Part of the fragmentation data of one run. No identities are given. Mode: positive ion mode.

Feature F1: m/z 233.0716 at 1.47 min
strong (>30%): 84.961 158.930 176.941 198.931 212.921 216.942 230.932
medium (5-30%): 170.960

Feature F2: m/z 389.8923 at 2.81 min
strong (>30%): 110.072 120.080 167.093 370.879
medium (5-30%): 89.060 122.074 129.103 178.063 195.088 257.140 329.886 334.860 336.913 338.905 350.872 352.870 364.910 368.879

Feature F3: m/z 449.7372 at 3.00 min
strong (>30%): 120.081
medium (5-30%): 102.090 121.085 129.101 135.105 147.114 152.107 181.098 191.121 199.107 207.114 219.116 248.162 282.147 341.233 350.218 359.194 368.882 370.887 414.857 428.853 446.263

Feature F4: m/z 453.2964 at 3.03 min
strong (>30%): 102.092 120.082 152.106 239.089 453.295
medium (5-30%): 329.886 360.245 368.895 370.881 388.897 414.851 432.863 434.864 451.212

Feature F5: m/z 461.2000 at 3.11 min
strong (>30%): 459.181 461.200
weak (<5%): 110.071 120.080 129.102

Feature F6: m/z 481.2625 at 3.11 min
strong (>30%): 481.262
medium (5-30%): 120.081 129.105 136.075 479.145 479.265
weak (<5%): 293.057 387.856

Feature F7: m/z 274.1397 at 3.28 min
strong (>30%): 234.953
medium (5-30%): 110.071 120.082 198.934 216.941 235.952 252.960 269.918
weak (<5%): 103.055 207.123 217.933 236.950 248.941 252.926 253.960 254.960 260.920

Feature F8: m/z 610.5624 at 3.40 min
strong (>30%): 120.081 129.102 263.105
medium (5-30%): 86.096 121.084 131.082 157.134 159.079 200.141 204.136 207.114 217.098 228.098 235.110 320.125 332.126 341.198 350.136 407.160 412.228 540.324 570.817

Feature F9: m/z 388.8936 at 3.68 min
strong (>30%): 205.132
medium (5-30%): 145.047 178.121 206.132 329.856 330.393 336.918 339.886 350.876 354.926 368.887 370.881

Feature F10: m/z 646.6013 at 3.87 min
strong (>30%): 333.063 334.066
medium (5-30%): 86.097 110.073 120.084 129.103 155.079 157.137 159.078 167.093 185.130 186.125 195.091 198.124 203.141 226.121 252.114 254.154 335.059 614.647 615.324 644.009

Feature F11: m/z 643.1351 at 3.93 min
strong (>30%): 333.064
medium (5-30%): 72.082 86.097 110.071 120.081 129.101 131.080 155.073 157.133 258.102 286.141 334.068 335.064 368.874 602.016 622.029
weak (<5%): 201.122 240.132 534.782 546.284

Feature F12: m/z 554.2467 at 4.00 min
strong (>30%): 554.247
medium (5-30%): 536.234 537.240
weak (<5%): 86.096 110.070 129.102 159.095 500.216 518.221 538.234

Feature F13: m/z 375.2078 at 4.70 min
strong (>30%): 375.203
medium (5-30%): 134.059 135.065 147.116 161.136 290.892 310.915 312.911 330.917 331.219 354.886 355.268 358.892 373.191
weak (<5%): 135.114

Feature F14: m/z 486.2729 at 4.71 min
strong (>30%): 486.274
medium (5-30%): 134.058 202.104 368.888 428.858 446.864 464.870 484.257
weak (<5%): 387.839

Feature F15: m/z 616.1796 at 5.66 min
strong (>30%): 616.176
medium (5-30%): 557.164 558.169 614.183
weak (<5%): 351.959 393.980 413.982 455.988 475.990 477.990 498.148 540.005 555.169 556.165 558.012 559.174

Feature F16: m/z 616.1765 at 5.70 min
strong (>30%): 616.177
medium (5-30%): 557.163 558.166 614.184
weak (<5%): 498.149 555.169 559.164

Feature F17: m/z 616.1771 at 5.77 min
strong (>30%): 557.164 616.177
medium (5-30%): 558.167 614.182
weak (<5%): 498.151 555.168 559.170

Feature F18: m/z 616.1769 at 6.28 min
strong (>30%): 616.177
medium (5-30%): 557.165 558.170 614.183
weak (<5%): 184.073 415.974 477.989 540.013 555.167 558.018 559.166 572.150

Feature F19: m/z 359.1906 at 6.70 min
strong (>30%): 341.180 359.190
medium (5-30%): 146.999 165.009 183.036 201.045 236.073 241.075 247.067 254.083 265.076 342.185
weak (<5%): 97.968 110.976 128.986 129.993 148.005 202.051 215.060 248.071 266.080 357.175

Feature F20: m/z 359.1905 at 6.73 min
strong (>30%): 341.182 359.191
medium (5-30%): 151.998 184.077 185.052 201.044 225.046 228.069 254.081 265.077 342.183
weak (<5%): 129.993 308.913

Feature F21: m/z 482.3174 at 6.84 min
strong (>30%): 283.264 341.305
medium (5-30%): 284.268 342.310
weak (<5%): 244.089 275.154 285.276 339.292 480.553 482.313

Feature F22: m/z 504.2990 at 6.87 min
strong (>30%): 283.264
medium (5-30%): 104.108 120.966 184.075 284.266 342.309 434.194 461.255 473.197 504.305

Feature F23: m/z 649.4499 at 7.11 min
strong (>30%): 649.453
medium (5-30%): 184.074 647.197
weak (<5%): 104.107 463.303 509.388 590.161 603.161 615.173 618.164 633.161 647.414 647.702

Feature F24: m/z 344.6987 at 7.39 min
strong (>30%): 229.075 247.087
medium (5-30%): 86.097 124.999 163.016 184.075 199.065 211.066 217.073 248.091 264.272 331.216
weak (<5%): 191.060 201.082 221.066

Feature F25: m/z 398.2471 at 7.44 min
strong (>30%): 337.208 398.247
medium (5-30%): 104.106 125.000 163.018 184.075 311.188 313.205 319.189 331.216 338.209

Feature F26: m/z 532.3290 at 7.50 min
strong (>30%): 311.296 532.333
medium (5-30%): 102.091 312.301
weak (<5%): 408.353

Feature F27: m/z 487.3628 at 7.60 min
strong (>30%): 487.362
medium (5-30%): 362.263 371.266 371.767
weak (<5%): 184.074 198.973 216.981 240.022 248.148 258.040 264.270 265.277 362.760 372.262 380.272 380.780 436.226

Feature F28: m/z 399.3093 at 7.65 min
strong (>30%): 399.308
medium (5-30%): 184.074 311.294 337.208
weak (<5%): 125.001 163.018 216.981 217.107 256.001 292.900 319.190 331.226 338.210 343.189 355.214

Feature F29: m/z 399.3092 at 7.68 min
strong (>30%): 399.310
medium (5-30%): 311.299 337.204
weak (<5%): 163.018 184.077 216.981 311.191 313.209 319.195 331.216 338.211 339.220 343.198 355.212

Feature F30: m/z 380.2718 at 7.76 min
strong (>30%): 311.191 329.203
medium (5-30%): 172.953 293.184 312.195 330.204 343.198 361.205
weak (<5%): 128.974 133.100 313.178 378.344

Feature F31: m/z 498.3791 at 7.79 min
strong (>30%): 264.270 362.262 371.267 371.769 380.272 495.570
medium (5-30%): 180.957 184.074 198.968 216.980 248.151 253.149 258.044 362.764 372.270 380.772 381.274 389.281 418.202 436.218 441.218 496.577

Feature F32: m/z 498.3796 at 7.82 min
strong (>30%): 362.261 371.266 371.769 495.571
medium (5-30%): 180.958 184.074 198.968 216.979 239.145 240.033 258.044 264.272 362.762 363.260 367.200 372.272 380.269 380.774 389.281 441.213 494.570 496.569

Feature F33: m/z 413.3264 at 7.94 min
strong (>30%): 413.325
medium (5-30%): 311.297 337.208
weak (<5%): 86.097 163.016 180.960 181.025 184.073 198.971 216.981 264.269 312.301 319.196 331.220 338.205 339.217 345.211 355.220 362.263 363.221 371.264 371.770

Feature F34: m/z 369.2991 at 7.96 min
strong (>30%): 369.300
medium (5-30%): 216.979 258.044 264.270 337.212
weak (<5%): 190.963 367.199

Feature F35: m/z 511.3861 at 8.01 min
strong (>30%): 362.262 371.268 371.770
medium (5-30%): 104.106 180.960 184.072 198.968 216.981 240.031 252.148 258.044 261.161 264.270 265.275 362.762 372.273 380.270 380.774 381.265 508.545 509.550
weak (<5%): 363.268

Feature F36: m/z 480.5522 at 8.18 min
strong (>30%): 480.553
medium (5-30%): 184.075
weak (<5%): 142.938

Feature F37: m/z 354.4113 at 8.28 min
strong (>30%): 184.076 354.411
medium (5-30%): 125.000 264.269 331.224

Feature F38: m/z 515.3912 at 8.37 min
strong (>30%): 515.394
medium (5-30%): 371.265
weak (<5%): 184.074 258.043 307.113 331.216 362.265 380.274 385.782 436.212 478.329

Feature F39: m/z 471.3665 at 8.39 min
strong (>30%): 471.368
medium (5-30%): 307.109 363.170
weak (<5%): 251.048 468.544

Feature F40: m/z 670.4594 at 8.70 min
strong (>30%): 670.457
weak (<5%): 184.072 283.264 284.271 309.283 310.288 311.301 667.433 667.609

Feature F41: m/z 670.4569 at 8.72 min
strong (>30%): 670.459
weak (<5%): 117.091 184.073 283.264 284.267 309.279 311.289 667.419 667.616 668.413 668.602

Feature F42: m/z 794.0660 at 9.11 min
strong (>30%): 184.074
medium (5-30%): 146.983 185.077 599.503 611.466 612.471 613.473 621.485 651.539 652.539 655.566 735.459 736.462 745.480 782.568
weak (<5%): 86.097 622.489 723.491 728.525 733.517 783.568 791.577

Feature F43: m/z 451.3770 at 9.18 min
strong (>30%): 451.379
medium (5-30%): 451.231 451.258

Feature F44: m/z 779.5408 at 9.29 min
strong (>30%): 184.075
medium (5-30%): 146.983 577.520 599.502 723.496
weak (<5%): 86.097 185.078 597.486 600.507 721.478 724.499

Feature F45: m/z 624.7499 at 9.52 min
strong (>30%): 622.029
medium (5-30%): 540.007 623.031
weak (<5%): 477.991 558.017

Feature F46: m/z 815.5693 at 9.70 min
strong (>30%): 184.075 815.563
medium (5-30%): 146.983 185.077 755.501 812.523 812.612 813.529
weak (<5%): 86.096 629.544 631.506 781.558

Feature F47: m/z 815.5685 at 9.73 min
strong (>30%): 184.074 815.561
medium (5-30%): 146.983 185.077 755.500 812.515 812.618 813.518
weak (<5%): 86.096 813.683

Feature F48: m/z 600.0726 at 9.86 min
strong (>30%): 600.069
medium (5-30%): 226.950 255.237 283.268
weak (<5%): 473.306

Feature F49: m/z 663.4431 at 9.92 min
strong (>30%): 663.445
medium (5-30%): 283.266 309.280 660.425 661.466

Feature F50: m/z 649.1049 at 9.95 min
strong (>30%): 649.104
medium (5-30%): 283.269 311.294 647.485
weak (<5%): 297.279 631.665

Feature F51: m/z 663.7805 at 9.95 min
strong (>30%): 663.779
medium (5-30%): 252.874 283.264 309.280 320.869 354.345 660.590 661.595

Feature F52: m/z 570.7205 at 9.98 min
strong (>30%): 570.718
medium (5-30%): 158.965 226.956

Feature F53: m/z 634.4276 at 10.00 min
strong (>30%): 226.953 634.430
medium (5-30%): 158.964 631.486
weak (<5%): 90.979 283.266

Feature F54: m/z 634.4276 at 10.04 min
strong (>30%): 226.952 634.426
medium (5-30%): 158.965 283.265 631.480 631.532

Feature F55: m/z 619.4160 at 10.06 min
strong (>30%): 477.992 540.009 619.419
medium (5-30%): 289.944 331.953 351.965 393.971 413.979 415.970 455.988 457.988 475.994 541.008 558.016 559.028
weak (<5%): 269.938 287.947 290.004 311.952 395.968 411.987 602.025

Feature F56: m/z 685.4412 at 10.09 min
strong (>30%): 682.794 683.129 683.460 685.436
medium (5-30%): 184.072 683.203 683.799
weak (<5%): 311.296 668.474

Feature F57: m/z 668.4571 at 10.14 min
strong (>30%): 226.952 668.455
medium (5-30%): 158.966 283.263 284.272 309.282 310.288 311.297 666.601

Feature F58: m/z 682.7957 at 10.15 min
strong (>30%): 682.794
medium (5-30%): 216.930 551.347 663.454 679.471 680.471

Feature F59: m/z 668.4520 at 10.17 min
strong (>30%): 668.452
medium (5-30%): 226.952 283.263 309.279 311.294 666.604
weak (<5%): 90.973 158.968 284.275 665.458

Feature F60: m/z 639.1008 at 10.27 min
strong (>30%): 255.232 283.265 311.296 639.102
medium (5-30%): 256.241 284.270
weak (<5%): 129.987 158.965 226.955 265.961 285.268 312.301

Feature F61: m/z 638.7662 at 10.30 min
strong (>30%): 283.264 638.767
medium (5-30%): 158.965 255.233 284.268 311.295 312.298
weak (<5%): 129.987 226.952 256.239 265.966 589.537

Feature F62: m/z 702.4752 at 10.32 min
strong (>30%): 226.953 698.989 702.476
medium (5-30%): 90.978 158.967 184.074 294.941 698.938 699.498 699.986 700.489 700.533
weak (<5%): 362.931

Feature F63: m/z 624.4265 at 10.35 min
strong (>30%): 622.030
medium (5-30%): 540.006 624.424
weak (<5%): 477.991 558.016

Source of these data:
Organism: Mus musculus
Instrument: impact
Preparation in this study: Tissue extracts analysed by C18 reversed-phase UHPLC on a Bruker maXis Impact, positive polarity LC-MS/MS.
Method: C18 RP-UHPLC positive maXis Impact
Material: cervix
Treatment: Trichomonas colonization
Accession: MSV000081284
